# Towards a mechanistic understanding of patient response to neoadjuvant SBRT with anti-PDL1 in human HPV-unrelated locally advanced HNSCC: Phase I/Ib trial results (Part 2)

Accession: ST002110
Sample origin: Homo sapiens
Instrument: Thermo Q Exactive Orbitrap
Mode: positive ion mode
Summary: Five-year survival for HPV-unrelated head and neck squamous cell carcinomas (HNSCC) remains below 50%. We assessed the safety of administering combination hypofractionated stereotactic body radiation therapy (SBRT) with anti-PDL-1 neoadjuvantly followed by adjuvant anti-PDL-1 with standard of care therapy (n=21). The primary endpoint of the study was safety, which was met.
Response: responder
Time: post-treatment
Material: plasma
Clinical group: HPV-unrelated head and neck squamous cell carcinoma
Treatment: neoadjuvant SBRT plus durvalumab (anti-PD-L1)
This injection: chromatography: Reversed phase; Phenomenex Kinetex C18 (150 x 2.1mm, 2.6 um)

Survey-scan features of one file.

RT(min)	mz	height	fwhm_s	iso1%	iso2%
3.28	219.873	2.4e3	7	-	-
3.28	221.870	2.4e3	16	-	-
3.28	730.537	2.3e3	6	-	-
3.28	178.159	2.3e3	10	-	-
3.28	336.325	2.2e3	5	-	-
3.28	145.127	2.1e3	19	-	-
3.28	285.334	2.0e3	4	-	-
3.28	770.601	1.9e3	7	-	-
3.28	725.556	1.8e3	5	-	-
3.28	142.991	1.6e3	5	-	-
3.28	753.588	3.3e3	9	-	-
3.28	268.263	2.7e3	18	-	-
3.28	830.557	2.4e3	4	-	-
3.28	131.956	2.0e3	8	-	-
3.28	208.891	1.9e3	4	-	-
3.28	164.998	1.9e3	7	-	-
3.28	308.816	1.7e3	4	-	-
3.29	152.082	8.0e3	17	-	-
3.29	175.098	7.3e3	2	-	-
3.29	642.515	5.7e3	2	61	-
3.29	120.055	5.6e3	5	-	-
3.29	148.087	5.0e3	7	-	-
3.29	658.238	3.5e3	9	-	-
3.29	868.541	3.3e3	8	-	-
3.29	814.627	2.9e3	4	-	-
3.29	193.108	2.8e3	4	-	-
3.29	705.589	2.7e3	11	-	-
3.29	757.621	2.6e3	20	-	-
3.29	184.112	2.1e3	14	-	-
3.29	135.003	2.1e3	7	-	-
3.29	216.986	2.0e3	9	-	-
3.29	215.125	1.9e3	3	-	-
3.29	766.537	1.7e3	4	-	-
3.30	112.519	2.7e3	4	-	-
3.30	841.528	2.6e3	18	-	-
3.30	746.568	2.5e3	6	-	-
3.30	125.107	2.1e3	6	-	-
3.30	172.103	1.9e3	5	-	-
3.30	145.043	1.5e3	3	-	-
3.31	174.957	8.4e3	17	-	-
3.31	598.488	6.6e3	3	-	-
3.31	224.011	2.7e3	17	-	-
3.32	522.345	1.8e4	12	-	-
3.32	71.060	1.2e4	5	-	-
3.32	604.311	6.6e3	14	-	-
3.32	544.324	5.9e3	4	-	-
3.32	610.308	4.9e3	10	-	-
3.32	72.044	4.8e3	4	-	-
3.32	100.039	4.4e3	4	-	-
3.32	115.087	3.0e3	12	-	-
3.32	606.308	3.0e3	4	-	-
3.32	159.077	2.6e3	4	-	-
3.32	139.074	2.6e3	4	-	-
3.32	710.233	2.1e3	3	-	-
3.32	662.443	2.1e3	4	-	-
3.32	675.452	1.9e3	4	-	-
3.32	185.989	1.9e3	4	-	-
3.33	81.045	1.0e5	5	5	-
3.33	140.082	7.0e4	3	5	-
3.33	99.055	3.7e4	3	-	-
3.33	179.093	3.3e4	4	9	-
3.33	100.063	3.0e4	6	-	-
3.33	163.098	2.8e4	4	-	-
3.33	85.040	2.0e4	5	-	-
3.33	136.087	1.9e4	4	-	-
3.33	138.066	1.7e4	3	-	-
3.33	98.071	1.6e4	3	-	-
3.33	80.049	1.5e4	19	-	-
3.33	124.050	1.1e4	4	-	-
3.33	137.082	9.5e3	3	-	-
3.33	554.462	9.3e3	3	28	-
3.33	72.068	7.8e3	8	-	-
3.33	149.082	7.6e3	16	-	-
3.33	68.050	6.5e3	6	-	-
3.33	96.056	6.3e3	7	-	-
3.33	108.056	5.7e3	3	-	-
3.33	121.063	5.2e3	4	-	-
3.33	218.103	4.9e3	4	-	-
3.33	135.079	4.8e3	6	-	-
3.33	154.097	4.5e3	4	-	-
3.33	150.066	4.2e3	4	-	-
3.33	167.093	4.2e3	2	-	-
3.33	123.055	4.1e3	5	-	-
3.33	172.956	3.9e3	18	-	-
3.33	153.090	3.5e3	4	-	-
3.33	112.063	3.4e3	2	-	-
3.33	96.068	3.3e3	6	-	-
3.33	177.077	3.2e3	4	-	-
3.33	98.047	3.1e3	5	-	-
3.33	205.017	3.1e3	16	-	-
3.33	75.055	3.0e3	4	-	-
3.33	126.066	2.8e3	7	-	-
3.33	107.060	2.8e3	2	-	-
3.33	526.347	2.7e3	11	-	-
3.33	111.055	2.1e3	5	-	-
3.33	468.308	2.0e3	4	-	-
3.34	120.025	3.2e3	5	-	-
3.34	110.521	3.2e3	11	-	-
3.34	192.138	2.5e3	22	-	-
3.35	510.436	8.3e3	3	31	-
3.35	148.935	5.9e3	11	-	-
3.35	174.090	3.4e3	5	-	-
3.35	230.140	2.2e3	6	-	-
3.35	144.931	1.8e3	5	-	-
3.36	366.372	1.4e4	4	-	-
3.36	466.410	1.1e4	3	-	-
3.36	140.904	9.6e3	13	-	-
3.36	471.365	8.3e3	2	-	-
3.36	429.372	6.9e3	8	-	-
3.36	601.283	5.8e3	11	-	-
3.36	836.613	3.7e3	15	-	-
3.36	804.546	2.6e3	11	-	-
3.36	482.323	2.5e3	10	-	-
3.36	179.064	2.2e3	10	-	-
3.36	103.095	2.1e3	9	-	-
3.36	187.126	2.0e3	10	-	-
3.36	135.117	2.0e3	5	-	-
3.36	452.394	2.0e3	7	-	-
3.36	288.633	1.9e3	7	-	-
3.36	443.334	1.3e3	4	-	-
3.37	422.383	1.4e4	3	-	-
3.37	427.339	1.1e4	2	-	-
3.37	154.990	5.1e3	20	-	-
3.38	99.055	2.4e4	2	-	-
3.38	100.063	2.2e4	2	-	-
3.38	71.060	1.1e4	3	-	-
3.38	98.071	7.9e3	2	-	-
3.38	138.995	2.9e3	14	-	-
3.38	137.107	2.1e3	3	-	-
3.38	167.999	2.1e3	5	-	-
3.38	184.133	1.8e3	4	-	-
3.38	73.076	1.7e3	4	-	-
3.38	218.978	1.7e3	5	-	-
3.39	383.313	1.1e4	3	-	-
3.39	378.357	1.0e4	2	-	-
3.39	284.294	7.2e3	3	-	-
3.39	807.633	2.1e3	13	-	-
3.40	484.354	5.9e4	4	29	5
3.40	411.265	4.4e4	4	28	-
3.40	489.310	2.8e4	4	35	-
3.40	512.386	1.3e4	4	29	-
3.40	558.295	8.1e3	5	-	-
3.40	104.959	7.6e3	23	-	-
3.40	526.377	7.0e3	14	-	-
3.40	835.600	4.2e3	7	-	-
3.40	505.284	3.4e3	4	-	-
3.40	562.326	2.8e3	6	-	-
3.40	182.018	2.4e3	10	-	-
3.40	508.376	2.2e3	4	-	-
3.40	830.558	2.1e3	3	-	-
3.40	482.360	2.1e3	12	-	-
3.40	643.249	2.1e3	5	-	-
3.40	790.572	1.8e3	8	-	-
3.40	93.057	1.7e3	10	-	-
3.40	226.035	1.5e3	6	-	-
3.40	545.343	1.4e3	4	-	-
3.40	190.902	4.0e3	14	-	-
3.40	824.555	3.5e3	11	60	-
3.40	112.021	3.4e3	12	-	-
3.40	175.954	3.2e3	16	-	-
3.40	158.986	1.8e3	4	-	-
3.40	104.952	1.8e3	8	-	-
3.41	310.310	6.2e4	3	25	-
3.41	147.977	3.4e4	27	6	-
3.41	213.146	1.1e4	49	-	-
3.41	182.985	8.3e3	21	-	-
3.41	171.943	5.8e3	11	-	-
3.41	225.196	3.4e3	19	-	-
3.41	144.838	3.0e3	12	-	-
3.41	795.573	2.6e3	8	-	-
3.41	188.978	2.4e3	5	-	-
3.41	261.130	2.3e3	14	-	-
3.41	139.050	2.1e3	7	-	-
3.41	112.112	2.1e3	18	-	-
3.41	222.052	1.9e3	5	-	-
3.41	226.159	1.7e3	5	-	-
3.41	224.988	1.7e3	4	-	-
3.41	234.040	1.6e3	3	-	-
3.42	103.955	3.8e5	26	-	-
3.42	105.953	1.7e5	11	-	-
3.42	200.070	4.9e3	6	-	-
3.42	145.031	3.8e3	8	-	-
3.42	173.941	3.1e3	4	-	-
3.42	796.581	2.4e3	5	-	-
3.42	144.934	2.4e3	13	-	-
3.42	214.253	2.4e3	25	-	-
3.42	346.009	2.2e3	7	-	-
3.42	121.039	2.2e3	3	-	-
3.42	201.073	2.1e3	8	-	-
3.42	120.102	1.9e3	6	-	-
3.42	257.168	1.6e3	11	-	-
3.43	375.214	3.5e3	5	-	-
3.43	185.007	2.1e3	4	-	-
3.43	144.933	2.1e3	12	-	-
3.43	438.379	2.1e3	5	-	-
3.44	81.045	1.2e5	3	-	-
3.44	99.055	3.7e4	3	-	-
3.44	100.063	3.2e4	3	-	-
3.44	98.071	1.5e4	3	-	-
3.44	123.055	3.4e3	8	-	-
